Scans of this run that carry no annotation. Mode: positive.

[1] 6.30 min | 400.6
176.3 32
261.4 31
275.4 27
289.4 46
307.4 48
317.4 28
321.5 38
325.4 26
335.4 17
335.4 56
339.4 25
339.5 37
349.5 41
352.5 40
353.4 24
353.5 46
367.5 100
385.5 46

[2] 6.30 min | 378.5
89.1 2
158.2 58
159.2 5
173.5 4
205.3 4
220.3 9
330.4 7
331.4 3
346.5 6
347.5 3
348.4 6
360.5 6
361.5 3
363.5 3
378.5 100
378.6 9
378.6 15
378.6 7

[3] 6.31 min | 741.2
87.1 15
89.1 100
90.2 5
131.2 8
133.2 74
134.2 5
173.5 8
173.5 19
175.3 5
177.3 30
180.3 3
221.4 8
239.4 4
309.5 4
397.6 3
724.2 38
725.2 15
741.2 30

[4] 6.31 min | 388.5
86.2 43
219.3 26
229.4 30
247.3 30
265.4 27
275.4 33
293.4 45
311.4 33
321.4 37
325.5 38
339.4 36
353.5 61
353.5 40
371.5 48
388.6 75
388.6 100

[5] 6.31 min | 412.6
173.5 13
299.4 16
317.4 18
331.4 13
335.4 15
345.4 14
349.5 17
359.5 18
363.5 16
377.5 32
377.5 30
380.5 21
395.5 32
395.6 21
412.6 28
412.6 100

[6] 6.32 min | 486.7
291.3 47
375.5 47
375.5 44
393.5 59
393.5 42
403.5 40
407.5 52
421.5 49
421.6 61
425.6 45
435.6 46
435.6 69
439.6 45
439.6 37
453.6 94
453.6 100
454.6 35
471.7 44

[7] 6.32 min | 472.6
359.5 40
373.5 28
377.5 47
391.5 36
405.5 48
405.6 30
409.6 36
419.5 33
419.6 43
423.5 46
437.6 100
437.6 66
438.6 26
455.6 49
455.6 26
472.6 26
472.7 22
472.7 17

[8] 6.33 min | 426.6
103.1 100
131.2 16
163.2 70
303.4 17
331.4 27
345.5 17
349.5 21
359.5 23
363.5 20
373.5 22
377.5 30
391.5 52
391.6 20
394.5 20
408.6 21
409.6 48
426.6 35
426.6 28

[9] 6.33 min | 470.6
357.5 38
375.5 36
375.5 27
385.5 25
389.5 31
389.5 38
403.5 47
407.5 33
417.6 57
421.5 38
421.6 42
435.6 64
435.6 100
453.6 52
453.6 54
470.6 33
470.7 80
470.7 21

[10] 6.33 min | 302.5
214.4 9
229.4 20
258.3 1
259.3 1
286.3 2
287.3 20
288.3 3
302.3 1
302.3 1
302.4 67
302.5 1
302.5 100

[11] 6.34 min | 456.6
315.4 26
343.5 37
361.5 49
371.5 22
375.5 33
379.5 27
389.5 45
393.5 30
403.5 33
403.6 28
407.5 50
421.6 100
421.6 33
422.6 27
439.6 62
456.6 35
456.7 18

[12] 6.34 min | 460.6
347.5 55
351.5 37
365.5 79
375.5 45
375.5 37
379.5 44
393.5 100
397.5 44
407.5 67
407.6 52
411.5 59
425.6 94
425.6 51
443.6 55
443.6 31
460.7 38
460.7 65
460.7 72

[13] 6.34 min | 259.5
55.1 17
60.1 74
72.1 15
84.1 17
86.2 14
97.2 10
97.2 10
107.2 8
114.2 85
114.2 39
157.2 9
168.3 100
173.1 6
200.4 34
210.4 43
242.4 8
259.4 12
259.5 85

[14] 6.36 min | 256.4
82.1 7
108.2 12
115.2 18
129.2 14
136.2 83
142.2 16
142.2 14
164.2 37
168.3 34
182.3 14
196.3 100
224.3 4
224.3 33
228.3 17
256.4 14
256.4 13
256.4 16
256.5 12

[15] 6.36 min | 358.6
148.3 67
217.3 9
231.3 4
245.3 9
263.4 17
277.4 9
281.4 13
291.4 10
295.4 12
305.4 9
309.4 14
323.4 17
323.5 12
341.5 17
358.6 100
358.6 17
358.6 31

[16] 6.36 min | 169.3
55.1 4
67.1 8
69.1 5
79.1 12
81.2 54
85.1 4
91.1 48
95.1 14
99.2 12
109.2 100
123.2 7
127.2 16
137.2 22
141.2 12
151.2 6
155.2 6
169.2 2
169.3 44

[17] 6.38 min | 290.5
102.2 7
138.3 4
145.2 4
149.2 5
166.3 4
184.3 12
191.3 10
198.3 5
208.3 11
213.3 4
240.4 28
272.5 4
290.4 4
290.5 8
290.5 19
290.5 100

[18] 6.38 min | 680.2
96.2 3
114.2 9
173.5 2
209.4 9
228.4 6
322.6 10
323.6 3
339.6 3
341.6 3
435.8 7
452.8 3
549.0 6
550.0 3
567.0 3
662.2 22
662.9 2
663.2 13
680.2 100

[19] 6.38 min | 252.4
59.1 3
109.2 5
110.2 3
122.2 6
126.2 5
136.2 4
137.2 1
150.2 3
192.3 3
192.3 21
193.3 3
202.3 3
220.3 1
220.3 4
220.4 88
252.4 5
252.4 100
252.4 7

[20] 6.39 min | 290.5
102.2 5
145.2 4
166.3 4
184.3 7
191.3 8
195.3 4
208.3 11
223.4 4
231.3 4
240.4 24
241.3 3
255.4 4
272.5 4
290.4 4
290.5 8
290.5 15
290.5 100

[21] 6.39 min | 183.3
67.1 37
81.2 51
91.1 59
93.2 47
95.1 38
95.2 66
109.2 65
109.2 46
114.1 61
119.2 85
123.2 100
123.2 26
132.1 14
137.2 69
151.2 25
165.3 26
183.2 41
183.3 42

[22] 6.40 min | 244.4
71.1 14
91.1 15
95.2 17
99.1 93
109.2 20
111.2 25
113.2 39
146.8 6
163.3 16
170.2 17
184.3 17
191.3 50
209.3 100
212.3 15
227.4 48
244.4 16
244.4 34
244.4 18

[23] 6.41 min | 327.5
81.2 12
97.1 14
111.1 24
113.2 15
131.2 13
141.2 29
145.2 18
171.2 14
173.2 13
235.4 15
241.4 14
249.4 13
268.4 12
277.4 17
296.4 17
309.5 32
310.4 12
327.5 100

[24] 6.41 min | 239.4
109.2 34
111.2 63
111.2 27
113.2 23
123.2 10
124.2 100
133.2 29
137.2 27
161.3 25
175.3 39
179.2 26
179.3 21
193.3 42
198.3 90
203.3 31
221.3 40
239.4 26

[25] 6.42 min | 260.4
56.1 4
69.1 3
91.1 4
109.2 9
119.2 4
133.2 19
137.2 4
151.3 10
154.3 34
161.3 8
173.5 3
179.3 13
186.3 100
189.3 4
260.4 58
260.5 21

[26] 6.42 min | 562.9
89.1 8
103.1 52
117.2 100
133.2 6
147.2 6
161.2 15
173.5 19
235.4 6
477.6 6
495.6 6
509.7 9
513.7 5
527.7 5
545.8 12
545.8 6
546.7 6
562.8 16
562.9 20

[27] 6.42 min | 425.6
95.2 36
141.2 43
173.3 93
285.4 45
317.5 50
331.4 48
377.5 45
391.5 100
391.6 39
393.5 37
394.5 43
408.5 33
408.6 70
409.6 86
425.6 49
425.6 87
425.7 81

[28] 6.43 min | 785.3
87.1 19
89.1 73
130.2 11
131.2 11
133.2 100
173.5 35
174.4 11
175.3 11
177.3 30
268.7 11
358.9 11
373.4 12
408.3 12
419.6 10
629.6 11
768.2 47
769.2 34
785.3 39

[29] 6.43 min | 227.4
57.1 22
85.1 11
85.1 19
91.1 51
95.1 25
99.1 31
107.2 22
109.2 54
113.2 100
121.2 19
135.2 24
145.2 27
149.2 35
163.3 33
167.2 24
177.2 11
191.3 48
209.3 52

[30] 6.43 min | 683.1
86.2 8
95.1 31
121.2 13
145.2 23
146.8 9
146.8 8
146.9 10
147.2 100
173.5 12
189.3 11
191.3 36
235.3 18
260.4 10
630.0 22
631.0 9
666.9 10
683.0 15
683.1 9

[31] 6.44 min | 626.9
86.2 3
110.2 4
116.2 3
124.2 16
125.2 15
142.2 26
166.3 4
169.2 4
173.5 18
184.3 100
185.3 9
201.3 3
216.3 11
260.4 5
541.7 3
591.8 3
626.8 3
626.9 9

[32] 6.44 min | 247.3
131.2 16
137.2 15
146.2 100
146.9 9
159.2 22
159.3 21
173.3 19
187.3 26
187.3 21
202.3 40
205.3 13
205.3 22
206.3 47
247.3 23
247.4 33
247.4 21
247.4 44
247.4 21

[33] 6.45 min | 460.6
319.4 28
333.4 30
347.5 37
365.5 53
375.5 30
379.5 40
383.5 27
393.5 56
393.5 34
397.5 38
407.5 45
407.6 45
411.5 48
425.6 100
425.6 50
443.6 36
460.7 63
460.7 42

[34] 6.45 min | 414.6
289.4 18
289.4 39
303.4 52
321.4 49
321.5 47
335.4 42
335.5 35
349.4 43
349.5 52
353.5 46
363.5 60
367.5 45
367.5 44
381.5 65
381.5 100
399.5 46
399.6 51

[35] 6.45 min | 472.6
329.4 29
347.5 37
361.5 63
375.5 30
379.5 58
389.5 40
393.5 34
393.5 44
407.5 25
407.5 70
421.6 62
421.6 34
425.6 49
439.6 46
439.6 100
440.6 39
457.6 40

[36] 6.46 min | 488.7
347.5 41
375.5 45
375.5 44
393.5 53
393.5 44
403.5 54
407.5 41
421.5 65
421.6 81
425.6 40
435.6 42
435.6 68
439.6 70
453.6 81
453.6 100
471.7 53
488.7 86
488.7 55

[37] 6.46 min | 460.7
305.4 29
319.4 39
333.4 32
347.5 47
365.5 53
379.5 33
393.5 58
393.5 32
397.5 41
407.5 52
407.6 47
411.5 45
425.6 100
425.6 64
426.6 41
460.7 38
460.7 81
460.7 78

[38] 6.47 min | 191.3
85.1 15
91.1 10
93.2 6
105.2 29
106.1 4
107.2 7
119.2 25
121.2 5
131.2 14
133.2 100
135.2 52
145.2 7
147.3 71
149.3 14
150.2 1
173.3 26
191.3 6
191.3 44

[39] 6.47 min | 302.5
111.2 6
135.2 1
150.3 3
175.2 7
189.3 8
193.3 9
207.3 10
214.4 6
217.3 3
225.3 5
229.4 13
235.3 34
253.4 22
267.4 3
285.4 3
302.4 5
302.5 5
302.5 100

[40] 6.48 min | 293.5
69.1 9
86.2 100
120.2 43
145.2 7
173.3 9
177.2 7
180.3 62
188.3 12
201.3 7
205.3 8
234.3 11
248.4 10
262.3 6
262.4 20
276.4 8
293.4 12
293.5 18
293.5 8

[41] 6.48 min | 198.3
57.0 5
67.1 3
93.2 3
95.2 6
96.2 4
110.2 4
110.2 3
116.1 8
124.2 100
138.2 41
152.3 5
166.3 12
173.5 4
180.3 3
180.3 3
198.3 35
198.3 13
198.3 6

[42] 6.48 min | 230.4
99.1 1
107.2 2
111.2 2
135.2 2
143.2 1
155.2 2
171.1 6
171.2 2
189.2 3
189.3 2
195.3 1
199.1 53
202.4 3
212.3 1
213.3 1
230.3 3
230.4 5
230.4 100

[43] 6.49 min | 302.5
109.2 3
111.2 4
150.3 20
161.3 3
175.2 6
189.3 5
193.3 8
207.3 6
214.4 4
225.3 4
229.4 10
235.3 19
253.4 13
267.4 4
287.3 2
302.4 6
302.5 5
302.5 100

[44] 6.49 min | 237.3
105.2 10
121.2 12
131.2 13
133.2 9
135.2 13
149.2 10
149.2 20
159.2 15
163.2 34
177.2 11
177.3 72
187.3 9
191.3 11
205.3 48
219.3 10
223.2 5
237.3 26
237.4 100

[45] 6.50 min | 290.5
107.2 9
111.2 18
115.2 3
153.2 12
169.3 38
177.3 15
185.3 14
195.3 53
205.3 11
213.3 5
213.3 8
223.3 11
227.4 83
228.4 9
237.3 15
273.4 9
290.5 16
290.5 100

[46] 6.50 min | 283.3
60.1 14
135.2 2
143.2 16
163.2 3
177.3 3
191.3 2
205.3 5
209.3 2
223.3 2
224.2 100
225.2 2
233.3 2
251.3 2
265.4 2
283.3 17
283.4 2
283.4 1
283.5 2

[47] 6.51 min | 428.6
287.4 33
301.4 12
315.4 33
333.4 32
333.5 51
347.5 36
351.5 29
361.5 52
365.5 33
375.5 44
379.5 30
379.5 40
393.5 52
393.5 100
411.5 40
411.6 70
428.6 39
428.7 17

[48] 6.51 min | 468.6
173.5 42
359.5 38
373.5 44
387.5 47
391.5 38
401.5 67
405.6 46
415.6 46
415.6 52
419.6 72
433.6 100
433.6 77
437.6 41
451.6 87
452.6 44
468.7 68
468.7 65
468.7 55

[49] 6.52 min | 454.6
221.2 71
341.5 43
359.5 45
359.5 41
373.5 38
387.5 44
387.5 53
391.5 38
401.6 44
405.5 51
405.6 37
419.5 90
419.6 100
437.6 76
437.6 80
454.6 64
454.7 61
454.7 71

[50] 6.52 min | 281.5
60.1 14
83.2 3
97.2 9
107.2 5
125.2 9
143.2 18
175.2 3
203.3 3
203.3 6
221.3 3
222.2 100
222.3 4
223.2 15
250.4 4
281.3 16
281.4 4
281.5 3
281.5 17

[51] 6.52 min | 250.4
59.1 10
105.2 10
107.2 9
136.2 8
151.2 11
164.3 8
165.3 8
173.5 14
179.2 12
192.3 12
192.3 28
193.2 4
193.3 27
211.3 17
220.3 6
220.3 15
220.4 100
234.3 12

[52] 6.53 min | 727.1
95.1 33
116.2 6
121.2 6
145.2 24
146.8 7
146.8 10
147.2 100
165.2 6
165.7 6
173.5 7
180.3 6
189.3 11
191.3 31
235.3 18
340.5 6
674.1 11
727.1 8
727.2 9

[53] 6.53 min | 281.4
60.1 15
97.2 8
125.2 6
143.2 19
161.3 6
173.5 5
175.2 6
179.3 5
203.3 6
221.3 6
221.3 6
222.2 100
223.2 9
263.4 6
281.3 17
281.4 6
281.4 9
281.5 12

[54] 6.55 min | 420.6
167.2 10
247.3 10
293.4 10
307.4 13
325.5 15
335.4 13
353.5 12
367.5 11
385.5 16
388.5 12
389.5 20
389.6 11
402.6 10
403.5 10
420.6 40
420.6 35
420.7 100
420.7 35

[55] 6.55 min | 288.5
81.2 4
88.1 100
101.2 4
123.2 9
125.2 4
133.2 6
169.3 10
170.2 5
187.3 24
188.2 1
196.3 9
201.3 8
202.3 4
228.4 11
239.3 6
288.5 25
288.5 25

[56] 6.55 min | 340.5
74.1 12
80.1 17
95.2 23
119.2 12
133.2 12
161.3 15
175.3 29
202.3 21
203.3 27
207.3 18
234.4 17
262.4 18
280.4 12
294.5 71
295.5 12
308.5 13
340.5 100

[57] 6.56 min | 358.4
146.2 18
158.2 100
159.2 26
218.3 15
231.2 20
239.2 23
263.4 10
267.2 13
281.4 10
295.4 10
299.3 46
309.4 11
323.4 19
323.5 15
341.5 13
358.4 18
358.6 43
358.6 24

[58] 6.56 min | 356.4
158.2 100
159.2 27
218.3 11
229.2 18
237.2 23
247.3 18
261.4 12
265.2 15
289.4 11
293.4 10
297.3 43
307.4 12
321.5 27
339.5 26
356.4 17
356.5 12
356.6 18
356.6 13

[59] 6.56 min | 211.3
55.1 22
83.1 15
91.1 11
95.1 18
105.2 14
109.2 14
111.2 22
119.2 20
123.2 3
123.2 19
137.2 13
147.2 37
151.2 54
165.3 100
169.3 26
175.2 11
193.3 57
211.3 25

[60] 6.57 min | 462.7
173.5 24
335.4 18
349.5 21
367.5 22
377.5 25
381.5 17
395.5 37
409.6 28
413.6 24
427.6 36
431.6 17
431.6 22
445.6 17
445.6 24
462.6 26
462.7 55
462.7 100
462.7 42

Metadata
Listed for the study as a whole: Synechococcus, environmental samples
Mass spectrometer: Orbitrap ID-X
Study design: Interlaboratory comparison of LC-MS analysis of marine dissolved organic matter and algal extracts. Samples include algal extracts (A), a mixture (M), and dilutions/mixtures thereof, with blanks and QC mixes measured in triplicate in positive mode.
Method: Orbitrap ID-X, positive mode, MS2
Extract: PPL solid-phase extraction
Data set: DOM Interlab-LCMS 2021 - lab13
